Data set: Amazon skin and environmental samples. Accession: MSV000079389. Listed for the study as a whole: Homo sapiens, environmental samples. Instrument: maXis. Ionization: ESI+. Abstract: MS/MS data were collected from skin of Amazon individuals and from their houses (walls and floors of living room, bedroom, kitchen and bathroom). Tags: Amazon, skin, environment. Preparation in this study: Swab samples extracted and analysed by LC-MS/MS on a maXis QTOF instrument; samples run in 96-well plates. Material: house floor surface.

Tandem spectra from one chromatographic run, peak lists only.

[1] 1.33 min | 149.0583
| m/z | rel. int. |
|---|---|
| 128.0304 | 100 |
| 82.9818 | 94 |
| 121.0284 | 91 |
| 146.0267 | 89 |
| 120.9767 | 81 |
| 84.9621 | 80 |
| 138.0497 | 80 |
| 147.0471 | 78 |
| 134.0427 | 77 |
| 125.0159 | 73 |
| 130.0539 | 73 |
| 126.9506 | 72 |
| 138.0286 | 68 |
| 131.0147 | 67 |
| 147.0303 | 66 |
| 101.0228 | 65 |
| 130.9829 | 63 |
| 146.0531 | 62 |
| 138.0006 | 61 |
| 137.0633 | 56 |
| 113.0634 | 49 |
| 115.9974 | 48 |

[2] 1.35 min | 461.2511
| m/z | rel. int. |
|---|---|
| 301.1400 | 100 |
| 183.0989 | 64 |
| 302.1458 | 51 |
| 329.1226 | 36 |
| 195.1045 | 32 |
| 370.1404 | 28 |
| 204.0636 | 25 |
| 304.2646 | 25 |
| 302.1011 | 25 |
| 331.1098 | 24 |
| 225.0628 | 24 |
| 461.2503 | 24 |
| 372.1436 | 24 |
| 158.9922 | 23 |
| 352.0757 | 23 |
| 327.1154 | 23 |
| 223.0867 | 22 |
| 247.2433 | 22 |
| 319.1603 | 22 |
| 391.1460 | 22 |
| 127.0358 | 22 |
| 215.1500 | 22 |

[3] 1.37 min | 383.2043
| m/z | rel. int. |
|---|---|
| 223.0962 | 100 |
| 225.1107 | 73 |
| 183.1001 | 55 |
| 199.0921 | 51 |
| 181.0826 | 45 |
| 209.0800 | 44 |
| 163.0716 | 40 |
| 226.1079 | 40 |
| 353.1919 | 37 |
| 211.0925 | 34 |
| 211.0665 | 33 |
| 180.0873 | 33 |
| 311.0295 | 30 |
| 97.0638 | 29 |
| 229.0922 | 29 |
| 184.1051 | 27 |
| 250.1748 | 27 |
| 169.0484 | 26 |
| 197.1174 | 26 |
| 321.1417 | 26 |
| 202.1087 | 26 |
| 251.1285 | 26 |

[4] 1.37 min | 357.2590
| m/z | rel. int. |
|---|---|
| 357.2594 | 100 |
| 183.0998 | 83 |
| 157.0827 | 46 |
| 245.0661 | 41 |
| 96.0947 | 36 |
| 200.0908 | 34 |
| 195.0712 | 33 |
| 225.1105 | 33 |
| 184.0629 | 32 |
| 199.0915 | 31 |
| 218.0378 | 31 |
| 283.0466 | 29 |
| 195.0974 | 28 |
| 197.1258 | 28 |
| 278.1213 | 28 |
| 199.0701 | 27 |
| 289.1093 | 27 |
| 165.0860 | 27 |
| 179.0589 | 27 |
| 207.1338 | 27 |
| 244.0153 | 26 |
| 192.0976 | 25 |

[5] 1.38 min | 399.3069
| m/z | rel. int. |
|---|---|
| 399.3073 | 100 |
| 239.1254 | 41 |
| 239.0859 | 34 |
| 242.1431 | 34 |
| 183.0985 | 32 |
| 241.1396 | 32 |
| 199.0733 | 30 |
| 213.1106 | 27 |
| 301.1515 | 23 |
| 384.1317 | 23 |
| 158.0860 | 23 |
| 211.0319 | 23 |
| 128.0731 | 21 |
| 268.1073 | 21 |
| 351.1436 | 21 |
| 223.0884 | 20 |
| 235.0799 | 20 |
| 101.0927 | 20 |
| 193.0328 | 20 |
| 227.0835 | 20 |
| 287.0746 | 20 |
| 300.1759 | 20 |

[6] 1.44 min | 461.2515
| m/z | rel. int. |
|---|---|
| 183.0997 | 100 |
| 301.1408 | 35 |
| 241.1069 | 24 |
| 199.0672 | 23 |
| 305.1357 | 23 |
| 303.1093 | 20 |
| 265.1597 | 20 |
| 283.0366 | 20 |
| 211.0608 | 20 |
| 294.0898 | 19 |
| 225.1135 | 19 |
| 289.0114 | 19 |
| 207.0652 | 18 |
| 239.0256 | 17 |
| 232.1476 | 16 |
| 331.1407 | 16 |
| 407.0199 | 16 |
| 459.2742 | 16 |
| 356.6978 | 16 |
| 256.1057 | 15 |
| 184.1089 | 15 |
| 242.1184 | 15 |

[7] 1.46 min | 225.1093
| m/z | rel. int. |
|---|---|
| 225.1092 | 100 |
| 183.0979 | 29 |
| 207.1373 | 26 |
| 143.0177 | 21 |
| 213.0991 | 20 |
| 157.0454 | 20 |
| 167.0691 | 19 |
| 109.1054 | 19 |
| 163.0996 | 19 |
| 101.0588 | 18 |
| 160.0343 | 18 |
| 171.0785 | 17 |
| 182.0885 | 17 |
| 121.0642 | 16 |
| 191.1069 | 16 |
| 196.0499 | 16 |
| 150.0396 | 15 |
| 157.0836 | 15 |
| 189.1234 | 15 |
| 99.0426 | 15 |
| 119.0859 | 15 |
| 117.9801 | 15 |

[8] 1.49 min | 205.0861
| m/z | rel. int. |
|---|---|
| 205.0880 | 100 |
| 183.1039 | 59 |
| 169.0857 | 44 |
| 171.0992 | 41 |
| 185.1001 | 37 |
| 188.0703 | 35 |
| 145.0529 | 34 |
| 171.1278 | 34 |
| 146.0452 | 33 |
| 123.1171 | 32 |
| 127.0380 | 32 |
| 163.0757 | 32 |
| 125.0559 | 31 |
| 193.0693 | 31 |
| 109.1012 | 30 |
| 111.0221 | 28 |
| 151.0788 | 28 |
| 143.0129 | 27 |
| 189.0429 | 27 |
| 161.0544 | 27 |
| 193.0996 | 27 |
| 178.1104 | 26 |

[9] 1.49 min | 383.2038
| m/z | rel. int. |
|---|---|
| 225.1083 | 100 |
| 183.1011 | 83 |
| 223.0930 | 72 |
| 269.1271 | 35 |
| 224.0952 | 32 |
| 206.0754 | 31 |
| 122.1011 | 30 |
| 198.0787 | 30 |
| 184.0710 | 28 |
| 243.0658 | 28 |
| 250.1528 | 27 |
| 295.1919 | 26 |
| 298.1230 | 26 |
| 365.0403 | 26 |
| 205.0445 | 25 |
| 205.0986 | 25 |
| 215.1062 | 25 |
| 184.1026 | 25 |
| 195.1017 | 25 |
| 209.1183 | 24 |
| 226.1132 | 24 |
| 197.0253 | 24 |

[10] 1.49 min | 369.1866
| m/z | rel. int. |
|---|---|
| 183.0986 | 100 |
| 223.1005 | 34 |
| 119.0882 | 31 |
| 138.0660 | 27 |
| 201.0896 | 27 |
| 267.0438 | 27 |
| 323.1577 | 26 |
| 367.2096 | 26 |
| 171.0316 | 24 |
| 245.0536 | 24 |
| 367.3648 | 24 |
| 261.1154 | 24 |
| 215.0391 | 24 |
| 322.1721 | 24 |
| 145.8273 | 23 |
| 211.0318 | 23 |
| 259.0826 | 23 |
| 123.1137 | 23 |
| 175.0906 | 23 |
| 272.1164 | 23 |
| 287.0374 | 23 |
| 326.1309 | 23 |

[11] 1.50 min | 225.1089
| m/z | rel. int. |
|---|---|
| 225.1092 | 100 |
| 149.0950 | 24 |
| 207.1025 | 21 |
| 99.0442 | 13 |
| 149.0621 | 13 |
| 151.0372 | 13 |
| 161.0216 | 12 |
| 150.1053 | 12 |
| 133.0979 | 11 |
| 207.1346 | 11 |
| 154.0303 | 11 |
| 191.0738 | 11 |
| 167.0963 | 10 |
| 180.1406 | 10 |
| 191.1068 | 10 |
| 95.0839 | 10 |
| 97.0971 | 10 |
| 123.1161 | 10 |
| 141.9189 | 10 |
| 125.0336 | 9 |
| 138.0285 | 9 |
| 208.1421 | 9 |

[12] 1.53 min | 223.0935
| m/z | rel. int. |
|---|---|
| 223.0960 | 100 |
| 133.1051 | 16 |
| 165.0552 | 16 |
| 185.0865 | 14 |
| 206.0771 | 14 |
| 213.1191 | 13 |
| 196.0942 | 13 |
| 214.1071 | 13 |
| 111.0304 | 12 |
| 153.0522 | 12 |
| 91.0544 | 12 |
| 183.1024 | 12 |
| 192.1305 | 12 |
| 207.1336 | 12 |
| 97.9944 | 12 |
| 178.0917 | 12 |
| 99.0405 | 12 |
| 162.0626 | 12 |
| 140.9565 | 11 |
| 109.0648 | 10 |
| 178.0732 | 10 |
| 165.0833 | 10 |

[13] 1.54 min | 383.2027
| m/z | rel. int. |
|---|---|
| 183.0990 | 100 |
| 223.0939 | 94 |
| 225.1089 | 49 |
| 252.0680 | 38 |
| 381.2183 | 32 |
| 300.1033 | 28 |
| 239.0929 | 26 |
| 172.0939 | 24 |
| 322.1005 | 24 |
| 209.1154 | 23 |
| 292.1085 | 23 |
| 120.0839 | 22 |
| 167.1048 | 22 |
| 224.0954 | 22 |
| 253.0127 | 22 |
| 189.1057 | 21 |
| 339.1692 | 21 |
| 145.0528 | 21 |
| 179.0694 | 21 |
| 181.0812 | 20 |
| 165.1037 | 20 |
| 247.1180 | 20 |

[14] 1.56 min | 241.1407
| m/z | rel. int. |
|---|---|
| 241.1411 | 100 |
| 223.1335 | 61 |
| 225.1133 | 49 |
| 141.0557 | 39 |
| 151.0420 | 33 |
| 127.0738 | 32 |
| 193.0382 | 32 |
| 95.0858 | 31 |
| 180.0831 | 31 |
| 201.1882 | 31 |
| 179.0349 | 31 |
| 224.0229 | 31 |
| 217.1256 | 30 |
| 219.1972 | 30 |
| 155.0782 | 30 |
| 167.1074 | 29 |
| 183.1361 | 29 |
| 205.1195 | 29 |
| 170.9925 | 28 |
| 201.0782 | 28 |
| 213.1191 | 28 |
| 125.0971 | 27 |

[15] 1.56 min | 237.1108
| m/z | rel. int. |
|---|---|
| 237.1113 | 100 |
| 201.0641 | 46 |
| 201.1146 | 45 |
| 215.0652 | 41 |
| 141.1667 | 40 |
| 147.1266 | 36 |
| 174.0687 | 36 |
| 182.0856 | 36 |
| 214.0285 | 36 |
| 124.0729 | 33 |
| 167.0663 | 32 |
| 206.0306 | 32 |
| 181.0864 | 32 |
| 144.1133 | 31 |
| 179.0934 | 31 |
| 195.9494 | 31 |
| 208.0875 | 31 |
| 229.1131 | 31 |
| 225.8686 | 31 |
| 229.0018 | 31 |
| 138.0472 | 30 |
| 178.0758 | 30 |

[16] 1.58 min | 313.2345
| m/z | rel. int. |
|---|---|
| 313.2339 | 100 |
| 183.0977 | 27 |
| 172.0236 | 17 |
| 127.0895 | 16 |
| 227.0983 | 15 |
| 136.1013 | 14 |
| 299.2740 | 14 |
| 201.0501 | 13 |
| 213.0757 | 13 |
| 131.1080 | 13 |
| 149.0634 | 13 |
| 253.0697 | 13 |
| 154.1265 | 12 |
| 199.0844 | 12 |
| 277.2332 | 12 |
| 192.1884 | 12 |
| 143.1056 | 11 |
| 240.1486 | 11 |
| 224.0616 | 11 |
| 166.0759 | 11 |
| 181.0463 | 11 |
| 201.0698 | 11 |

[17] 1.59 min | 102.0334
| m/z | rel. int. |
|---|---|
| 79.0186 | 100 |
| 88.0234 | 80 |
| 97.0290 | 19 |
| 97.9295 | 4 |

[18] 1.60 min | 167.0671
| m/z | rel. int. |
|---|---|
| 167.0708 | 100 |
| 144.9572 | 75 |
| 140.1223 | 55 |
| 151.0833 | 49 |
| 121.0292 | 46 |
| 125.0582 | 45 |
| 153.0371 | 45 |
| 157.1151 | 45 |
| 155.0436 | 45 |
| 149.0224 | 43 |
| 124.0464 | 43 |
| 144.0585 | 42 |
| 158.0835 | 42 |
| 164.0607 | 42 |
| 109.0701 | 41 |
| 149.9586 | 40 |
| 149.1253 | 37 |
| 136.9935 | 36 |
| 150.0907 | 36 |
| 139.9811 | 35 |
| 161.0115 | 35 |
| 84.9596 | 35 |

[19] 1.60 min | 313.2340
| m/z | rel. int. |
|---|---|
| 313.2349 | 100 |
| 183.0998 | 35 |
| 212.0844 | 19 |
| 295.1887 | 19 |
| 151.1154 | 17 |
| 116.0723 | 15 |
| 154.1291 | 14 |
| 182.0885 | 14 |
| 173.0787 | 14 |
| 146.1012 | 13 |
| 211.0636 | 13 |
| 227.0955 | 13 |
| 155.0709 | 13 |
| 174.0714 | 13 |
| 205.0901 | 13 |
| 275.1914 | 13 |
| 156.1124 | 13 |
| 143.1080 | 12 |
| 204.0579 | 12 |
| 178.0919 | 12 |
| 206.0707 | 12 |
| 125.0582 | 12 |

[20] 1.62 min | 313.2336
| m/z | rel. int. |
|---|---|
| 313.2336 | 100 |
| 183.0980 | 35 |
| 239.0437 | 17 |
| 102.9501 | 13 |
| 295.2293 | 13 |
| 173.0943 | 12 |
| 281.7301 | 12 |
| 147.1218 | 12 |
| 255.1010 | 12 |
| 286.0882 | 12 |
| 199.0564 | 11 |
| 206.0848 | 11 |
| 222.0899 | 11 |
| 148.0831 | 11 |
| 196.0636 | 11 |
| 160.0693 | 11 |
| 255.1233 | 11 |
| 200.1700 | 10 |
| 271.9883 | 10 |
| 295.1917 | 10 |
| 156.0751 | 10 |
| 169.0198 | 10 |

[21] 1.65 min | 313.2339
| m/z | rel. int. |
|---|---|
| 313.2326 | 100 |
| 183.1009 | 40 |
| 153.0515 | 17 |
| 185.0919 | 15 |
| 289.1091 | 15 |
| 138.0542 | 14 |
| 170.0553 | 14 |
| 178.8779 | 14 |
| 113.0359 | 14 |
| 167.0740 | 14 |
| 226.0778 | 13 |
| 172.0705 | 13 |
| 182.0857 | 13 |
| 114.0900 | 13 |
| 232.1262 | 13 |
| 311.1436 | 13 |
| 127.0782 | 13 |
| 227.0294 | 12 |
| 288.0689 | 12 |
| 295.1746 | 12 |
| 156.9132 | 12 |
| 183.0527 | 12 |

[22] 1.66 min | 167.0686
| m/z | rel. int. |
|---|---|
| 167.0696 | 100 |
| 149.0208 | 98 |
| 125.9864 | 66 |
| 140.1057 | 36 |
| 152.9932 | 34 |
| 84.9584 | 32 |
| 154.0598 | 32 |
| 109.0662 | 31 |
| 141.0628 | 31 |
| 125.0647 | 30 |
| 135.0434 | 30 |
| 155.0435 | 28 |
| 108.9413 | 28 |
| 121.0663 | 28 |
| 107.0879 | 27 |
| 123.1158 | 27 |
| 85.0647 | 27 |
| 141.0911 | 27 |
| 82.0138 | 26 |
| 144.9629 | 26 |
| 149.0941 | 26 |
| 162.0069 | 25 |

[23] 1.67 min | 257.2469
| m/z | rel. int. |
|---|---|
| 257.2455 | 100 |
| 89.0592 | 61 |
| 239.1461 | 55 |
| 114.0889 | 48 |
| 203.1020 | 47 |
| 139.1474 | 42 |
| 199.0733 | 42 |
| 119.0883 | 41 |
| 211.0723 | 40 |
| 194.0617 | 39 |
| 209.0696 | 37 |
| 143.1104 | 36 |
| 147.0833 | 35 |
| 180.0900 | 35 |
| 191.1756 | 34 |
| 141.0865 | 33 |
| 153.0671 | 33 |
| 187.1713 | 33 |
| 123.1049 | 32 |
| 201.0417 | 32 |
| 159.9940 | 32 |
| 99.1175 | 31 |

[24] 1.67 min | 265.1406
| m/z | rel. int. |
|---|---|
| 265.1411 | 100 |
| 157.0354 | 29 |
| 180.0713 | 28 |
| 178.0834 | 28 |
| 242.0750 | 27 |
| 125.0950 | 27 |
| 189.0539 | 27 |
| 143.1115 | 26 |
| 179.0190 | 26 |
| 223.0887 | 26 |
| 165.0681 | 26 |
| 196.1222 | 26 |
| 206.8449 | 26 |
| 225.0717 | 26 |
| 187.0936 | 25 |
| 111.0766 | 25 |
| 124.0287 | 25 |
| 135.0851 | 25 |
| 140.9850 | 25 |
| 223.9903 | 25 |
| 109.0285 | 24 |
| 167.1101 | 24 |

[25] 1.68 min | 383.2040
| m/z | rel. int. |
|---|---|
| 183.0997 | 100 |
| 223.0950 | 92 |
| 225.1099 | 84 |
| 184.1044 | 30 |
| 244.0774 | 30 |
| 333.2531 | 29 |
| 225.0496 | 28 |
| 133.0570 | 26 |
| 162.9700 | 26 |
| 269.0554 | 24 |
| 222.0813 | 23 |
| 223.1550 | 21 |
| 155.0734 | 21 |
| 325.0762 | 21 |
| 161.9868 | 21 |
| 365.3101 | 20 |
| 206.0679 | 20 |
| 211.0896 | 20 |
| 224.0898 | 20 |
| 171.1070 | 20 |
| 231.0916 | 20 |
| 227.0781 | 19 |

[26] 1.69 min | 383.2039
| m/z | rel. int. |
|---|---|
| 223.0917 | 100 |
| 225.1096 | 91 |
| 183.0991 | 61 |
| 222.0762 | 47 |
| 170.0761 | 29 |
| 143.1104 | 29 |
| 328.2021 | 27 |
| 147.0109 | 27 |
| 320.1874 | 27 |
| 141.0935 | 25 |
| 307.0521 | 25 |
| 261.0640 | 23 |
| 297.0358 | 23 |
| 223.1256 | 23 |
| 282.1174 | 23 |
| 364.2986 | 23 |
| 203.1359 | 23 |
| 204.0862 | 23 |
| 221.0782 | 23 |
| 297.2071 | 23 |
| 255.1265 | 22 |
| 110.0335 | 22 |

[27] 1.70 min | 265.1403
| m/z | rel. int. |
|---|---|
| 265.1404 | 100 |
| 223.0925 | 99 |
| 80.9461 | 61 |
| 215.0624 | 59 |
| 111.0451 | 53 |
| 142.0847 | 53 |
| 186.0914 | 45 |
| 105.0669 | 45 |
| 165.0987 | 45 |
| 135.0827 | 43 |
| 207.0970 | 43 |
| 171.0576 | 43 |
| 96.0966 | 42 |
| 223.1400 | 40 |
| 153.0519 | 39 |
| 202.1058 | 39 |
| 207.0679 | 38 |
| 248.1318 | 38 |
| 95.0839 | 38 |
| 247.0807 | 38 |
| 144.1038 | 37 |
| 223.0480 | 37 |

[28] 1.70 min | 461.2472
| m/z | rel. int. |
|---|---|
| 301.1395 | 100 |
| 183.0993 | 100 |
| 245.0667 | 31 |
| 208.9919 | 29 |
| 172.0079 | 28 |
| 308.2551 | 27 |
| 232.0536 | 26 |
| 267.1574 | 26 |
| 279.0702 | 26 |
| 445.1718 | 25 |
| 196.0330 | 25 |
| 303.1579 | 25 |
| 354.0815 | 22 |
| 241.0965 | 22 |
| 155.1055 | 21 |
| 293.1663 | 21 |
| 305.0313 | 21 |
| 369.1349 | 21 |
| 223.0896 | 21 |
| 273.1503 | 21 |
| 445.2263 | 21 |
| 250.1590 | 21 |

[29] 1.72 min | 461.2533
| m/z | rel. int. |
|---|---|
| 183.0994 | 100 |
| 301.1374 | 63 |
| 254.0416 | 23 |
| 165.0220 | 22 |
| 195.0655 | 21 |
| 321.1949 | 20 |
| 184.1075 | 19 |
| 296.1250 | 19 |
| 319.1779 | 19 |
| 206.1306 | 18 |
| 213.0670 | 18 |
| 249.1663 | 18 |
| 300.8616 | 17 |
| 419.0070 | 17 |
| 265.1206 | 16 |
| 221.0808 | 16 |
| 227.0594 | 16 |
| 302.0525 | 16 |
| 302.1320 | 16 |
| 141.0510 | 16 |
| 187.0554 | 16 |
| 224.0914 | 16 |

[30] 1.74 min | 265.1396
| m/z | rel. int. |
|---|---|
| 265.1413 | 100 |
| 180.0903 | 26 |
| 231.1347 | 26 |
| 223.0460 | 24 |
| 247.1433 | 22 |
| 171.0888 | 19 |
| 191.0657 | 19 |
| 151.1106 | 17 |
| 192.0893 | 17 |
| 249.1450 | 17 |
| 113.0592 | 16 |
| 248.0161 | 16 |
| 100.0341 | 16 |
| 220.1566 | 16 |
| 133.0823 | 16 |
| 199.0718 | 15 |
| 112.9430 | 15 |
| 145.0506 | 15 |
| 97.1010 | 15 |
| 231.0130 | 15 |
| 187.0609 | 14 |
| 230.0592 | 14 |

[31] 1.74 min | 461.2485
| m/z | rel. int. |
|---|---|
| 301.1390 | 100 |
| 183.0993 | 78 |
| 302.1477 | 35 |
| 265.1406 | 33 |
| 155.1080 | 24 |
| 181.0598 | 21 |
| 196.1695 | 21 |
| 283.1436 | 21 |
| 281.0399 | 21 |
| 283.1101 | 20 |
| 253.1426 | 19 |
| 331.2274 | 19 |
| 184.1030 | 19 |
| 299.1568 | 19 |
| 289.1536 | 18 |
| 145.0506 | 18 |
| 211.0896 | 18 |
| 226.0810 | 18 |
| 236.9583 | 18 |
| 198.9808 | 18 |
| 304.0808 | 18 |
| 184.1385 | 17 |

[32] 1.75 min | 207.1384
| m/z | rel. int. |
|---|---|
| 199.0930 | 100 |
| 105.0731 | 85 |
| 184.0845 | 84 |
| 189.1304 | 84 |
| 149.0968 | 81 |
| 96.0791 | 80 |
| 154.0797 | 77 |
| 124.0796 | 76 |
| 157.0229 | 75 |
| 171.0984 | 72 |
| 119.0886 | 71 |
| 147.0857 | 70 |
| 186.0562 | 70 |
| 185.9884 | 67 |
| 125.0915 | 62 |
| 170.0502 | 61 |
| 180.1407 | 61 |
| 188.1038 | 60 |
| 142.0232 | 58 |
| 167.0639 | 56 |
| 191.0684 | 54 |
| 187.0827 | 53 |

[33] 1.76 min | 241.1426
| m/z | rel. int. |
|---|---|
| 181.0838 | 100 |
| 89.0603 | 77 |
| 172.0785 | 58 |
| 211.0984 | 55 |
| 213.0237 | 53 |
| 163.1123 | 53 |
| 183.0983 | 53 |
| 209.1311 | 51 |
| 178.0602 | 49 |
| 210.1232 | 49 |
| 105.0385 | 48 |
| 163.1488 | 45 |
| 150.1395 | 44 |
| 167.0820 | 44 |
| 223.1472 | 44 |
| 226.0751 | 44 |
| 97.0639 | 42 |
| 171.0863 | 42 |
| 225.1456 | 42 |
| 141.0913 | 40 |
| 199.1356 | 40 |
| 201.1839 | 40 |

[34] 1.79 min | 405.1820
| m/z | rel. int. |
|---|---|
| 245.0703 | 100 |
| 263.0822 | 80 |
| 343.1430 | 56 |
| 359.1809 | 54 |
| 199.0595 | 46 |
| 389.1475 | 46 |
| 157.1277 | 45 |
| 197.0869 | 44 |
| 283.2007 | 44 |
| 216.0493 | 44 |
| 294.1445 | 41 |
| 205.0818 | 40 |
| 226.9879 | 40 |
| 187.0094 | 40 |
| 363.0947 | 40 |
| 233.1546 | 38 |
| 376.2473 | 38 |
| 359.1690 | 37 |
| 165.0759 | 36 |
| 167.0692 | 36 |
| 212.0846 | 35 |
| 260.1400 | 35 |

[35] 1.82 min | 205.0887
| m/z | rel. int. |
|---|---|
| 146.0604 | 100 |
| 188.0693 | 63 |
| 101.0608 | 50 |
| 156.0653 | 42 |
| 183.0368 | 42 |
| 101.1168 | 38 |
| 127.0493 | 38 |
| 135.0759 | 38 |
| 143.0368 | 38 |
| 87.0418 | 37 |
| 201.0446 | 37 |
| 139.0771 | 36 |
| 123.0785 | 36 |
| 186.9604 | 36 |
| 85.0263 | 35 |
| 144.0873 | 35 |
| 113.0973 | 34 |
| 169.1183 | 34 |
| 184.0765 | 34 |
| 186.0753 | 34 |
| 147.0834 | 33 |
| 178.0495 | 33 |

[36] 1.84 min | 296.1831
| m/z | rel. int. |
|---|---|
| 183.0981 | 100 |
| 184.1021 | 26 |
| 257.2483 | 20 |
| 133.0501 | 17 |
| 237.0776 | 16 |
| 174.1396 | 14 |
| 267.0372 | 14 |
| 185.0865 | 13 |
| 212.0786 | 13 |
| 181.0881 | 13 |
| 243.0565 | 13 |
| 149.0961 | 13 |
| 180.0899 | 13 |
| 210.0711 | 13 |
| 222.1344 | 13 |
| 107.0838 | 12 |
| 151.0812 | 12 |
| 188.8953 | 12 |
| 275.2603 | 12 |
| 167.0689 | 12 |
| 173.0499 | 12 |
| 189.0182 | 12 |

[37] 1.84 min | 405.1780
| m/z | rel. int. |
|---|---|
| 245.0675 | 100 |
| 183.0968 | 43 |
| 217.0779 | 41 |
| 205.0886 | 35 |
| 235.0871 | 34 |
| 246.0723 | 34 |
| 263.0759 | 33 |
| 221.0719 | 31 |
| 359.1808 | 31 |
| 405.1728 | 31 |
| 231.0975 | 31 |
| 95.0897 | 28 |
| 219.0635 | 25 |
| 242.0811 | 24 |
| 210.0769 | 24 |
| 241.0213 | 24 |
| 286.0110 | 23 |
| 184.1033 | 23 |
| 245.1562 | 23 |
| 265.0332 | 23 |
| 297.1591 | 23 |
| 315.1557 | 23 |

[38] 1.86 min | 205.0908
| m/z | rel. int. |
|---|---|
| 188.0692 | 100 |
| 141.0895 | 86 |
| 178.0016 | 64 |
| 146.0617 | 63 |
| 187.0940 | 61 |
| 193.9675 | 58 |
| 103.0409 | 56 |
| 138.0215 | 55 |
| 143.1065 | 53 |
| 194.0533 | 52 |
| 117.0726 | 52 |
| 144.0797 | 52 |
| 186.1564 | 52 |
| 189.0729 | 50 |
| 123.0784 | 49 |
| 149.0226 | 49 |
| 142.1274 | 48 |
| 169.0908 | 47 |
| 193.0576 | 47 |
| 164.0555 | 46 |
| 175.0800 | 46 |
| 101.0587 | 45 |

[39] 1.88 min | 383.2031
| m/z | rel. int. |
|---|---|
| 183.0969 | 100 |
| 225.1096 | 90 |
| 223.0948 | 57 |
| 347.2353 | 24 |
| 226.1145 | 23 |
| 177.0930 | 21 |
| 184.1034 | 20 |
| 197.1006 | 20 |
| 302.9759 | 19 |
| 223.1639 | 19 |
| 205.1357 | 19 |
| 216.0958 | 19 |
| 263.0433 | 18 |
| 189.0867 | 18 |
| 360.2510 | 18 |
| 220.9449 | 17 |
| 249.0660 | 17 |
| 223.1377 | 17 |
| 227.0984 | 17 |
| 368.1082 | 17 |
| 284.1447 | 16 |
| 112.9915 | 16 |

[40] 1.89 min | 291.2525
| m/z | rel. int. |
|---|---|
| 139.0429 | 100 |
| 207.0650 | 51 |
| 199.0312 | 47 |
| 212.0265 | 41 |
| 252.0479 | 41 |
| 181.0838 | 37 |
| 141.0936 | 36 |
| 234.0811 | 36 |
| 247.0932 | 35 |
| 93.0669 | 34 |
| 223.9784 | 34 |
| 227.1134 | 34 |
| 228.0702 | 33 |
| 222.0841 | 33 |
| 213.1135 | 32 |
| 250.1308 | 32 |
| 181.0490 | 31 |
| 257.2464 | 31 |
| 172.0993 | 31 |
| 209.1559 | 30 |
| 138.0566 | 29 |
| 201.0947 | 29 |

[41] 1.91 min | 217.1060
| m/z | rel. int. |
|---|---|
| 217.1027 | 100 |
| 183.1010 | 33 |
| 199.1303 | 31 |
| 139.0137 | 30 |
| 199.1013 | 28 |
| 201.1102 | 28 |
| 183.0663 | 28 |
| 161.0443 | 27 |
| 199.0550 | 27 |
| 104.0728 | 25 |
| 101.0567 | 24 |
| 115.8582 | 24 |
| 196.0832 | 22 |
| 124.1217 | 22 |
| 97.0677 | 21 |
| 138.0963 | 21 |
| 181.0784 | 20 |
| 107.0859 | 20 |
| 141.0888 | 20 |
| 145.0864 | 20 |
| 109.0223 | 19 |
| 123.0784 | 19 |

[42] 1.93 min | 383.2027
| m/z | rel. int. |
|---|---|
| 223.0944 | 100 |
| 183.0985 | 92 |
| 225.1086 | 60 |
| 224.0983 | 26 |
| 201.1291 | 18 |
| 222.0753 | 18 |
| 226.1150 | 18 |
| 207.0451 | 18 |
| 186.0698 | 17 |
| 253.0857 | 17 |
| 367.1668 | 17 |
| 220.1194 | 17 |
| 315.0394 | 16 |
| 184.1053 | 16 |
| 216.1309 | 15 |
| 258.0309 | 15 |
| 271.1007 | 15 |
| 305.1600 | 14 |
| 367.6774 | 14 |
| 209.0755 | 14 |
| 198.0788 | 14 |
| 183.0636 | 14 |

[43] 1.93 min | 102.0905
| m/z | rel. int. |
|---|---|
| 88.0224 | 100 |
| 102.0926 | 89 |
| 91.0261 | 32 |
| 100.0301 | 29 |
| 96.9718 | 23 |
| 87.9810 | 22 |
| 82.0193 | 16 |
| 97.0775 | 15 |
| 79.0135 | 5 |

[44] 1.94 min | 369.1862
| m/z | rel. int. |
|---|---|
| 183.0983 | 100 |
| 209.0805 | 51 |
| 184.1042 | 42 |
| 249.1351 | 32 |
| 209.1093 | 29 |
| 182.0080 | 27 |
| 163.0792 | 25 |
| 107.0838 | 24 |
| 229.1042 | 24 |
| 227.0895 | 23 |
| 176.0812 | 23 |
| 243.1093 | 23 |
| 283.0901 | 22 |
| 183.0582 | 21 |
| 208.1049 | 21 |
| 217.0789 | 21 |
| 167.0716 | 21 |
| 367.2093 | 21 |
| 169.0794 | 20 |
| 215.0596 | 20 |
| 225.1552 | 20 |
| 277.1209 | 20 |

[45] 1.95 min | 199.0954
| m/z | rel. int. |
|---|---|
| 199.0927 | 100 |
| 155.0709 | 99 |
| 181.0846 | 95 |
| 188.0929 | 90 |
| 181.1214 | 78 |
| 157.0454 | 73 |
| 180.0874 | 69 |
| 99.0446 | 67 |
| 140.0635 | 64 |
| 157.0280 | 64 |
| 139.0771 | 58 |
| 143.1057 | 58 |
| 118.0448 | 57 |
| 125.0938 | 55 |
| 184.1304 | 54 |
| 183.1355 | 53 |
| 177.0852 | 52 |
| 159.0223 | 51 |
| 186.0888 | 51 |
| 137.0983 | 50 |
| 151.0495 | 50 |
| 188.0630 | 50 |

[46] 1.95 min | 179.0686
| m/z | rel. int. |
|---|---|
| 171.0842 | 100 |
| 179.0701 | 66 |
| 157.9736 | 42 |
| 157.0878 | 41 |
| 133.1030 | 41 |
| 177.0243 | 40 |
| 109.0431 | 38 |
| 168.0547 | 37 |
| 162.0754 | 35 |
| 132.0088 | 34 |
| 118.0729 | 33 |
| 147.0544 | 33 |
| 170.0762 | 32 |
| 176.0654 | 32 |
| 108.9933 | 31 |
| 174.9855 | 31 |
| 95.0491 | 30 |
| 150.0469 | 30 |
| 161.0822 | 30 |
| 151.1131 | 30 |
| 136.1084 | 29 |
| 114.9655 | 28 |

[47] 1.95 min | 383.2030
| m/z | rel. int. |
|---|---|
| 183.0976 | 100 |
| 225.1078 | 55 |
| 223.0907 | 53 |
| 213.1223 | 19 |
| 195.1406 | 15 |
| 313.2143 | 14 |
| 201.0813 | 14 |
| 219.0834 | 14 |
| 269.1990 | 14 |
| 344.9756 | 13 |
| 121.0992 | 13 |
| 181.0807 | 13 |
| 151.0691 | 12 |
| 170.0114 | 12 |
| 303.0798 | 12 |
| 303.1283 | 12 |
| 208.0275 | 12 |
| 223.1194 | 12 |
| 247.0433 | 12 |
| 250.0900 | 12 |
| 286.0952 | 12 |
| 331.2094 | 12 |

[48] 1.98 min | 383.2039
| m/z | rel. int. |
|---|---|
| 223.0932 | 100 |
| 183.0985 | 95 |
| 225.1081 | 38 |
| 181.0813 | 21 |
| 252.0811 | 19 |
| 170.0803 | 18 |
| 221.0762 | 18 |
| 225.0643 | 17 |
| 224.0910 | 16 |
| 173.0030 | 16 |
| 101.0968 | 15 |
| 308.1857 | 15 |
| 185.0273 | 14 |
| 205.0817 | 14 |
| 212.0933 | 13 |
| 227.1376 | 13 |
| 301.0655 | 13 |
| 324.9868 | 13 |
| 109.1096 | 13 |
| 295.1341 | 12 |
| 381.1491 | 12 |
| 143.1010 | 12 |

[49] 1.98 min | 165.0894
| m/z | rel. int. |
|---|---|
| 165.0872 | 100 |
| 123.0836 | 40 |
| 139.9850 | 39 |
| 147.0424 | 39 |
| 124.0753 | 37 |
| 143.0368 | 35 |
| 131.0376 | 34 |
| 120.0797 | 32 |
| 87.0437 | 31 |
| 131.0535 | 30 |
| 121.0971 | 27 |
| 107.0469 | 26 |
| 144.0443 | 25 |
| 125.9915 | 25 |
| 162.0071 | 24 |
| 82.0050 | 23 |
| 140.9851 | 18 |

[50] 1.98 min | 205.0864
| m/z | rel. int. |
|---|---|
| 188.0703 | 100 |
| 169.0858 | 75 |
| 147.0400 | 66 |
| 205.0840 | 58 |
| 145.0171 | 45 |
| 155.1106 | 45 |
| 135.1152 | 38 |
| 187.1073 | 36 |
| 159.0073 | 36 |
| 141.0900 | 34 |
| 186.0943 | 34 |
| 183.0449 | 34 |
| 194.0674 | 33 |
| 119.0818 | 32 |
| 186.1501 | 32 |
| 101.0608 | 31 |
| 147.0617 | 31 |
| 186.1160 | 31 |
| 149.0939 | 26 |
| 81.0679 | 25 |
| 115.0700 | 25 |
| 97.0619 | 25 |

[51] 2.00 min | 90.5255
| m/z | rel. int. |
|---|---|
| 88.5228 | 100 |
| 88.0220 | 86 |
| 79.0170 | 76 |
| 81.5195 | 35 |

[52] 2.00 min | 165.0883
| m/z | rel. int. |
|---|---|
| 123.0806 | 100 |
| 165.0870 | 78 |
| 154.0600 | 77 |
| 141.0511 | 74 |
| 124.0907 | 62 |
| 120.0797 | 60 |
| 125.9937 | 59 |
| 90.0197 | 58 |
| 110.0710 | 57 |
| 147.0056 | 49 |
| 147.0285 | 49 |
| 122.0308 | 48 |
| 111.0787 | 47 |
| 102.9683 | 45 |
| 124.0397 | 43 |
| 149.0234 | 33 |
| 123.0431 | 29 |

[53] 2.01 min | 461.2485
| m/z | rel. int. |
|---|---|
| 183.0987 | 100 |
| 301.1390 | 85 |
| 89.0622 | 21 |
| 302.1410 | 21 |
| 229.0952 | 19 |
| 302.0561 | 19 |
| 217.1024 | 18 |
| 203.0198 | 18 |
| 297.1387 | 18 |
| 163.0919 | 18 |
| 205.0873 | 18 |
| 266.1511 | 17 |
| 232.9237 | 17 |
| 243.1372 | 17 |
| 299.1517 | 17 |
| 241.1298 | 16 |
| 227.0385 | 16 |
| 293.0999 | 16 |
| 305.0835 | 16 |
| 287.1183 | 16 |
| 183.1282 | 15 |
| 405.2168 | 15 |

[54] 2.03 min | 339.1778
| m/z | rel. int. |
|---|---|
| 183.0993 | 100 |
| 181.0828 | 65 |
| 337.1856 | 22 |
| 166.0939 | 19 |
| 230.0983 | 16 |
| 178.0813 | 15 |
| 231.0039 | 15 |
| 179.0962 | 14 |
| 130.1264 | 13 |
| 258.1107 | 13 |
| 211.0925 | 13 |
| 180.0873 | 13 |
| 182.0938 | 13 |
| 337.1331 | 13 |
| 190.1845 | 12 |
| 213.0496 | 12 |
| 317.9431 | 12 |
| 107.0468 | 12 |
| 227.0206 | 12 |
| 323.1399 | 11 |
| 184.1088 | 11 |
| 297.1363 | 11 |

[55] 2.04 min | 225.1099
| m/z | rel. int. |
|---|---|
| 225.1120 | 100 |
| 209.1510 | 29 |
| 167.0665 | 27 |
| 146.0556 | 23 |
| 138.1338 | 22 |
| 207.1375 | 22 |
| 99.0421 | 21 |
| 156.0430 | 21 |
| 211.1418 | 20 |
| 123.1160 | 19 |
| 173.1338 | 19 |
| 179.1043 | 19 |
| 135.0782 | 19 |
| 184.9921 | 19 |
| 206.1080 | 18 |
| 100.1137 | 18 |
| 149.0939 | 17 |
| 156.0728 | 17 |
| 137.0611 | 17 |
| 159.0600 | 17 |
| 206.0823 | 17 |
| 109.1033 | 17 |

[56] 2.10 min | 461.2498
| m/z | rel. int. |
|---|---|
| 301.1436 | 100 |
| 209.0753 | 38 |
| 283.1435 | 34 |
| 183.0995 | 32 |
| 242.0997 | 32 |
| 381.2419 | 32 |
| 235.1408 | 31 |
| 275.1566 | 29 |
| 181.0900 | 29 |
| 217.0525 | 29 |
| 281.1103 | 27 |
| 350.9312 | 27 |
| 247.0838 | 27 |
| 405.1207 | 27 |
| 280.1174 | 26 |
| 95.0510 | 26 |
| 221.0602 | 26 |
| 329.0851 | 25 |
| 181.0437 | 24 |
| 229.0560 | 24 |
| 159.0774 | 24 |
| 251.1600 | 24 |

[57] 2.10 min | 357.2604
| m/z | rel. int. |
|---|---|
| 357.2604 | 100 |
| 183.1009 | 87 |
| 355.2889 | 29 |
| 197.0772 | 27 |
| 223.0777 | 21 |
| 257.0737 | 21 |
| 261.1218 | 21 |
| 224.0766 | 21 |
| 162.9497 | 20 |
| 123.0475 | 20 |
| 270.0476 | 20 |
| 185.0244 | 19 |
| 215.0654 | 19 |
| 161.0620 | 19 |
| 195.1009 | 18 |
| 223.0480 | 18 |
| 265.1110 | 18 |
| 279.1599 | 18 |
| 165.0910 | 18 |
| 184.0656 | 18 |
| 250.0332 | 17 |
| 282.1174 | 17 |

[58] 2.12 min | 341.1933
| m/z | rel. int. |
|---|---|
| 183.0984 | 100 |
| 181.0827 | 44 |
| 130.1604 | 20 |
| 191.0380 | 18 |
| 221.1103 | 17 |
| 301.1402 | 16 |
| 226.0867 | 15 |
| 262.0928 | 15 |
| 291.1087 | 15 |
| 197.0744 | 14 |
| 299.0538 | 14 |
| 184.1032 | 14 |
| 167.0354 | 13 |
| 213.1046 | 13 |
| 227.0264 | 13 |
| 262.1507 | 13 |
| 287.0372 | 13 |
| 303.1487 | 13 |
| 97.1029 | 13 |
| 324.1983 | 12 |
| 144.9953 | 12 |
| 293.0845 | 12 |

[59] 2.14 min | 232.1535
| m/z | rel. int. |
|---|---|
| 118.0527 | 100 |
| 172.0946 | 100 |
| 113.1056 | 68 |
| 215.0566 | 68 |
| 169.0871 | 65 |
| 175.0801 | 65 |
| 213.9210 | 63 |
| 127.0357 | 61 |
| 197.1229 | 59 |
| 118.0880 | 58 |
| 172.1279 | 58 |
| 227.0624 | 56 |
| 205.1214 | 55 |
| 190.0063 | 53 |
| 145.0265 | 50 |
| 198.9218 | 49 |
| 201.0698 | 48 |
| 195.1016 | 46 |
| 217.1099 | 46 |
| 187.0445 | 45 |
| 76.0377 | 43 |
| 132.0042 | 40 |

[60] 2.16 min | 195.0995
| m/z | rel. int. |
|---|---|
| 195.0994 | 100 |
| 172.0837 | 23 |
| 179.1115 | 20 |
| 81.0696 | 20 |
| 172.9872 | 19 |
| 136.1200 | 18 |
| 161.0797 | 18 |
| 173.0735 | 17 |
| 177.0561 | 17 |
| 121.0664 | 17 |
| 107.9559 | 16 |
| 147.0785 | 16 |
| 170.9679 | 16 |
| 171.9533 | 16 |
| 176.1050 | 15 |
| 135.1128 | 14 |
| 148.0735 | 14 |
| 129.0131 | 14 |
| 136.0852 | 13 |
| 155.0709 | 13 |
| 138.0543 | 12 |
| 159.0499 | 12 |

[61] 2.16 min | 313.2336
| m/z | rel. int. |
|---|---|
| 313.2365 | 100 |
| 212.0873 | 43 |
| 181.0748 | 36 |
| 195.0989 | 36 |
| 182.0858 | 29 |
| 151.0690 | 26 |
| 186.0698 | 26 |
| 156.1100 | 25 |
| 217.1170 | 25 |
| 255.0892 | 25 |
| 295.2145 | 25 |
| 157.0827 | 24 |
| 165.0936 | 23 |
| 183.0990 | 23 |
| 242.9915 | 23 |
| 122.0681 | 23 |
| 141.0015 | 23 |
| 245.0381 | 23 |
| 211.1705 | 22 |
| 272.7432 | 22 |
| 221.1667 | 22 |
| 83.0851 | 21 |

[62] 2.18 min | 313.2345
| m/z | rel. int. |
|---|---|
| 313.2307 | 100 |
| 286.0983 | 18 |
| 311.2572 | 16 |
| 257.1055 | 15 |
| 181.0825 | 15 |
| 259.0665 | 15 |
| 194.0699 | 15 |
| 249.2228 | 15 |
| 266.1822 | 14 |
| 174.0530 | 13 |
| 278.1111 | 13 |
| 199.0870 | 13 |
| 261.0768 | 13 |
| 157.0851 | 13 |
| 260.1845 | 13 |
| 185.0676 | 12 |
| 183.0608 | 12 |
| 192.1085 | 12 |
| 277.1042 | 12 |
| 222.1255 | 12 |
| 239.0960 | 12 |
| 240.9904 | 12 |

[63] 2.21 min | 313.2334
| m/z | rel. int. |
|---|---|
| 313.2359 | 100 |
| 181.0797 | 33 |
| 183.1093 | 28 |
| 117.0382 | 23 |
| 194.0949 | 22 |
| 253.1394 | 21 |
| 177.0613 | 20 |
| 206.0878 | 20 |
| 249.1601 | 20 |
| 113.1332 | 19 |
| 156.9631 | 19 |
| 295.1903 | 18 |
| 162.1335 | 17 |
| 175.1511 | 17 |
| 140.1105 | 17 |
| 149.0622 | 17 |
| 209.0351 | 17 |
| 293.1753 | 16 |
| 155.9808 | 16 |
| 170.0476 | 16 |
| 199.0957 | 16 |
| 155.0387 | 15 |
